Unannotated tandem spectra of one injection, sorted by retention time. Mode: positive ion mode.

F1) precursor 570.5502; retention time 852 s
productMz: [125.0718,135.1353,137.1656,149.1476,150.1801,151.1374,153.1763,163.1836,207.2176,225.2625,237.0880,254.2826,268.3170,272.3164,328.3743,371.3070,496.5367,497.1852,552.7470,553.5142]
rel_int: [0.023,0.099,0.063,0.068,0.023,0.032,0.034,0.055,0.055,0.488,0.028,0.173,0.021,1.000,0.061,0.144,0.135,0.034,0.061,0.192]

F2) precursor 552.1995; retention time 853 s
productMz: [223.2723,239.2342,246.1735,296.2447,311.3524,323.3253,338.3453,355.1380,358.3266,361.3543,370.9910,403.3470,419.3855,445.1476,481.2979,492.4130,493.5107,496.3752,510.5273,533.5413,534.6450,535.5502]
rel_int: [0.104,0.170,0.085,0.121,0.135,0.071,0.083,0.095,0.198,0.177,1.000,0.115,0.360,0.278,0.120,0.183,0.072,0.190,0.107,0.286,0.201,0.459]

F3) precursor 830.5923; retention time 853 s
productMz: [184.0700,283.0620,340.3776,502.4028,524.4875,570.5851,571.6846,632.9395,645.5679,687.3328,732.6176,743.5587,744.9619,747.9478,764.2554,771.7745,787.2576,799.0617,800.8022,811.6379,812.6594,813.6559]
rel_int: [0.252,0.179,0.173,0.206,0.275,0.562,0.738,0.224,1.000,0.182,0.171,0.830,0.473,0.481,0.186,0.960,0.255,0.160,0.324,0.249,0.376,0.197]

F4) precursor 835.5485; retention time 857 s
productMz: [95.0861,120.9668,168.0276,266.0052,272.2981,570.5500,592.5309]
rel_int: [0.030,0.088,0.224,1.000,0.024,0.280,0.051]

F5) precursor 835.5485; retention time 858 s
productMz: [265.9478,546.3383,569.9375,570.5741,592.5271,690.5214,737.6005]
rel_int: [1.000,0.022,0.040,0.544,0.065,0.257,0.128]

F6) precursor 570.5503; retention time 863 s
productMz: [121.0491,123.1192,125.1409,135.0485,137.0448,143.0120,144.1896,149.0751,151.1285,158.0655,172.2037,207.1473,225.1511,254.2795,271.2763,272.2835,328.3416,371.3184,496.5585,514.5068,552.2367,553.3178]
rel_int: [0.054,0.036,0.023,0.072,0.041,0.023,0.022,0.045,0.025,0.022,0.029,0.051,0.448,0.216,0.047,1.000,0.131,0.022,0.092,0.028,0.028,0.066]

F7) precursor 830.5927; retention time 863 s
productMz: [463.2986,512.3215,570.7608,571.7598,574.5720,590.0936,623.7066,645.5557,656.9851,663.7275,668.6860,708.9179,729.1937,743.6121,767.5295,771.4251,772.5799,773.5092,787.4106,798.7458,811.6322,813.4884]
rel_int: [0.261,0.214,0.417,0.711,0.322,0.284,0.464,0.507,0.210,0.227,0.304,0.234,0.225,0.711,0.265,0.248,0.593,0.342,0.325,0.289,0.264,1.000]

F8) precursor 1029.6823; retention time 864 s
productMz: [322.3433,470.2911,499.0310,593.3550,737.4335,751.4468,752.3937,773.5151,785.5286,819.2515,826.6163,897.7372,906.5795,922.6481,947.5326,948.3010,961.4818,969.4852,970.5962,993.8140,1011.8864,1012.6485]
rel_int: [0.182,0.330,0.136,0.137,0.329,0.498,0.191,0.318,0.480,0.169,0.149,0.305,0.182,0.437,0.626,0.201,1.000,0.187,0.145,0.191,0.237,0.173]

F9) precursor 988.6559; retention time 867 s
productMz: [469.2055,525.2536,563.3358,581.3202,619.4089,632.4786,633.4601,634.1638,635.1931,637.4811,675.3714,690.1089,691.2253,692.0730,693.4998,731.4543,745.5015,746.8261,747.4393,802.8625,803.6308]
rel_int: [0.323,0.143,0.057,0.201,0.029,0.036,0.084,0.119,1.000,0.056,0.045,0.160,0.464,0.038,0.034,0.033,0.050,0.185,0.102,0.033,0.030]

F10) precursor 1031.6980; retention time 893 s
productMz: [291.0042,304.0005,404.9605,464.0526,592.4860,744.7161,771.5698,863.7643,871.2339,879.6234,902.3065,903.4412,911.7600,913.3574,927.8348,949.0222,971.6599,973.4191,986.1362,993.8651,1008.7272,1014.6520]
rel_int: [0.132,0.335,0.189,0.223,0.120,0.184,0.161,0.203,0.125,0.282,0.282,0.145,0.333,0.163,0.169,0.104,1.000,0.290,0.108,0.164,0.154,0.584]

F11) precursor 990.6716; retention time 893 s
productMz: [99.0605,125.9892,219.1752,223.9948,244.2810,323.1519,432.4546,469.4289,471.2026,523.4831,527.2667,533.7461,563.2288,583.3282,608.4551,619.2958,637.2684,639.3963,675.3577,695.4535,701.9195,731.4177]
rel_int: [0.044,0.048,0.377,0.047,0.043,0.089,0.043,0.046,1.000,0.047,0.481,0.047,0.187,0.663,0.070,0.141,0.119,0.153,0.052,0.252,0.053,0.106]

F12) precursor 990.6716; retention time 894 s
productMz: [471.2541,527.3226,563.2732,583.4022,619.3553,635.5392,636.7000,637.3270,639.5880,675.4660,691.1426,693.0283,695.3829,731.5611,748.9659,804.7920,805.5427]
rel_int: [0.468,0.244,0.099,0.377,0.050,0.222,0.405,1.000,0.053,0.064,0.036,1.000,0.102,0.071,0.427,0.043,0.038]

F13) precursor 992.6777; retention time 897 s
productMz: [471.2723,472.2185,473.1495,528.3469,529.2913,583.3300,584.4025,585.3121,635.8342,637.1443,638.3024,639.2576,693.1683,694.2429,695.2701,696.3322,697.5112,733.5173,748.6259,749.7062,750.4415,751.2842]
rel_int: [0.225,0.311,0.177,0.176,0.126,0.103,0.232,0.193,0.094,0.643,1.000,0.773,0.345,0.893,0.530,0.087,0.083,0.085,0.120,0.195,0.263,0.181]

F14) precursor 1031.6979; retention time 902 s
productMz: [273.0971,292.2375,326.9500,342.6779,402.9069,527.5993,563.3854,691.5190,769.8122,776.4869,778.7703,879.7062,887.4043,903.6035,906.7321,911.4357,915.7628,949.9016,971.4159,972.0656,1013.3705,1015.0378]
rel_int: [0.553,1.000,0.522,0.530,0.444,0.427,0.895,0.600,0.376,0.500,0.631,0.584,0.362,0.565,0.703,0.349,0.356,0.527,0.679,0.474,0.668,0.457]

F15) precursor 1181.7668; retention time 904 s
productMz: [364.0199,453.2073,490.2728,546.3095,613.3669,805.3324,855.4310,879.5810,880.6785,897.6023,898.8971,903.6390,927.3214,1015.1686,1079.8164,1096.4460,1097.3171,1100.0176,1121.6721,1124.2942,1151.0460,1164.2010]
rel_int: [0.146,0.309,0.198,0.195,0.130,0.131,0.180,0.197,0.159,0.216,1.000,0.512,0.130,0.135,0.187,0.436,0.308,0.856,0.232,0.208,0.526,0.169]

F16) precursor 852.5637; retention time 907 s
productMz: [138.8573,155.0887,163.0554,180.1040,184.0746,286.9922,319.8842,479.4132,498.2292,501.0670,503.8026,680.1981,736.9033,765.4592]
rel_int: [0.041,0.040,0.041,0.043,1.000,0.335,0.044,0.045,0.042,0.041,0.051,0.055,0.044,0.075]

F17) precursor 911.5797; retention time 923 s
productMz: [268.8745,283.0601,285.0467,553.4895,569.6372,581.4359,626.5486,629.4960,647.6680,649.5241,650.5770,651.5513,669.9762,746.7252,766.0782,826.5580,851.8010,853.3751,861.4855,875.4990,883.0217,893.2940]
rel_int: [0.079,0.088,0.152,0.074,0.081,0.105,0.078,0.219,0.070,0.754,0.486,1.000,0.074,0.085,0.070,0.299,0.277,0.248,0.107,0.065,0.220,0.076]

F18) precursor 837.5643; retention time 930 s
productMz: [253.1704,462.3519,465.1580,481.2761,572.5983,575.4399,577.4964,629.4399,652.5150,743.3019,752.4619,755.6348,763.6423,777.4727,778.4900,779.5299,781.6244,782.4211,805.5444,814.6164,818.5528,819.6734]
rel_int: [0.030,0.038,0.030,0.060,0.034,0.033,0.044,0.026,1.000,0.028,0.045,0.066,0.029,0.095,0.145,0.048,0.032,0.038,0.061,0.036,0.035,0.130]

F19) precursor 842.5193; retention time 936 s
productMz: [265.9916,576.9606,577.5755,578.3663,586.3201,599.5908,697.6335,744.6916]
rel_int: [1.000,0.055,0.644,0.024,0.023,0.075,0.213,0.152]

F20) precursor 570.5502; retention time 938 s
productMz: [121.0888,123.0802,125.1200,135.1429,137.0370,149.1052,151.0822,153.0529,158.1979,163.1774,172.2027,207.2114,225.1888,254.3065,271.3171,272.2846,328.3389,496.5625,553.4766]
rel_int: [0.059,0.053,0.032,0.100,0.038,0.083,0.050,0.037,0.033,0.029,0.027,0.031,0.450,0.226,0.048,1.000,0.102,0.132,0.030]

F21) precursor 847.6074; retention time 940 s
productMz: [239.0416,283.0461,302.8430,459.2899,483.2160,506.0527,509.3277,515.3209,587.0241,604.5682,611.6163,643.4284,662.7518,677.2173,735.6212,765.5212,771.5560,787.3615,789.6448,803.1642,829.4081,830.6996]
rel_int: [0.174,0.505,0.183,0.705,0.242,0.935,1.000,0.173,0.171,0.284,0.186,0.261,0.257,0.187,0.341,0.238,0.224,0.315,0.521,0.186,0.481,0.206]

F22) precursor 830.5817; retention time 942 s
productMz: [184.1310,266.3250,475.5038,570.7429,571.5826,590.3893,645.6874,685.6899,689.6212,732.7954,743.5975,744.3687,745.7300,749.0198,749.6368,767.7600,771.0749,771.7102,772.6506,783.8379,798.6912,812.5345]
rel_int: [0.068,0.070,0.087,0.202,0.111,0.065,0.222,0.061,0.121,0.105,1.000,0.165,0.111,0.115,0.092,0.057,0.070,0.278,0.081,0.064,0.090,0.109]

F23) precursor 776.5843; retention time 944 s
productMz: [184.0098,504.3651,521.5328,522.3740,717.5593,758.5681]
rel_int: [0.371,0.459,0.039,1.000,0.107,0.064]

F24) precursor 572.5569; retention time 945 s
productMz: [120.9824,122.1373,125.1443,126.1669,130.1678,135.1502,136.0687,137.0540,149.1483,150.1378,151.1833,207.2506,225.2002,272.3332,273.3336,283.3505,328.3690,497.7140,498.7074,554.7737,555.5038,563.4922]
rel_int: [0.080,0.077,0.039,0.025,0.026,0.129,0.070,0.112,0.108,0.053,0.042,0.059,0.346,0.684,1.000,0.027,0.082,0.140,0.101,0.087,0.092,0.026]

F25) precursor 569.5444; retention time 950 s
productMz: [121.0985,123.0715,125.1389,135.0458,137.0518,143.0847,149.1360,151.1516,153.1031,157.1129,163.1796,164.1788,171.2199,207.2448,225.2195,253.2851,271.2749,309.3174,495.5718,513.4108,551.4572]
rel_int: [0.041,0.045,0.020,0.094,0.046,0.024,0.039,0.023,0.043,0.031,0.030,0.021,0.024,0.048,0.446,0.187,1.000,0.023,0.129,0.033,0.021]

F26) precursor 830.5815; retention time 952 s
productMz: [184.0322,265.9347,475.5350,517.2992,547.4745,565.6434,570.6326,571.5966,575.4332,578.4202,587.4338,588.4404,645.5763,743.5132,744.5460,745.5567,748.5195,749.5483,771.8604,772.6396,798.5706,812.6415]
rel_int: [0.059,0.151,0.114,0.059,0.061,0.074,0.503,0.320,0.175,0.073,0.081,0.148,0.085,1.000,0.071,0.123,0.136,0.100,0.135,0.222,0.074,0.388]

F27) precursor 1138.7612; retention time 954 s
productMz: [149.0603,163.1128,205.1237,219.1756,286.9913,415.1772,471.2389,527.3056,563.2304,581.2448,619.2936,675.3565,711.2825,729.2955,731.4189,767.3502,787.4829,823.4096,843.5452,874.5478,899.6081,968.6216]
rel_int: [0.045,0.046,0.067,0.406,0.083,0.166,0.112,0.078,1.000,0.035,0.679,0.717,0.110,0.096,0.843,0.039,0.341,0.050,0.320,0.131,0.040,0.032]

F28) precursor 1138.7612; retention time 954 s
productMz: [563.2471,619.3104,675.3784,726.8152,728.0267,729.2171,731.4401,783.2387,784.5106,785.3400,786.0508,787.5057,839.4502,840.1459,841.1982,842.2574,843.5947,874.6343,896.2103,897.3212,899.6721,953.6774]
rel_int: [0.339,0.360,0.561,0.069,0.162,1.000,0.684,0.034,0.507,0.784,0.059,0.176,0.113,0.048,0.763,0.031,0.172,0.030,0.107,0.259,0.028,0.042]

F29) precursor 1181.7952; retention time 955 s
productMz: [551.2236,732.6852,734.2241,874.0267,874.8024,875.6489,891.1818,896.2111,905.6057,963.7930,964.8968,968.5565,1022.3573,1071.9380,1100.4222,1108.2659,1125.0035,1126.1505,1146.2092,1164.1958,1165.3275,1181.8062]
rel_int: [0.440,0.313,0.690,1.000,0.504,0.688,0.560,0.313,0.280,0.275,0.767,0.256,0.998,0.259,0.465,0.436,0.388,0.517,0.308,0.293,0.447,0.947]

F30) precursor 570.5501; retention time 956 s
productMz: [121.1500,123.1384,135.1677,137.0965,149.1467,150.1865,151.1381,225.1708,226.2668,254.3199,272.3383,273.3407,328.4033,497.6678,514.5688,554.4977]
rel_int: [0.050,0.058,0.091,0.044,0.084,0.026,0.043,0.418,0.175,0.225,1.000,0.383,0.131,0.087,0.024,0.058]

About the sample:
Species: Homo sapiens
MS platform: LTQ Orbitrap Velos
Study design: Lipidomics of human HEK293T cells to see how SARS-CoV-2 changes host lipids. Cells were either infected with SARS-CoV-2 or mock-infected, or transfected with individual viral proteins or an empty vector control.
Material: cells
Time: 48 h
Strain: HEK293T
Treatment: viral protein NSP5 plasmid
Data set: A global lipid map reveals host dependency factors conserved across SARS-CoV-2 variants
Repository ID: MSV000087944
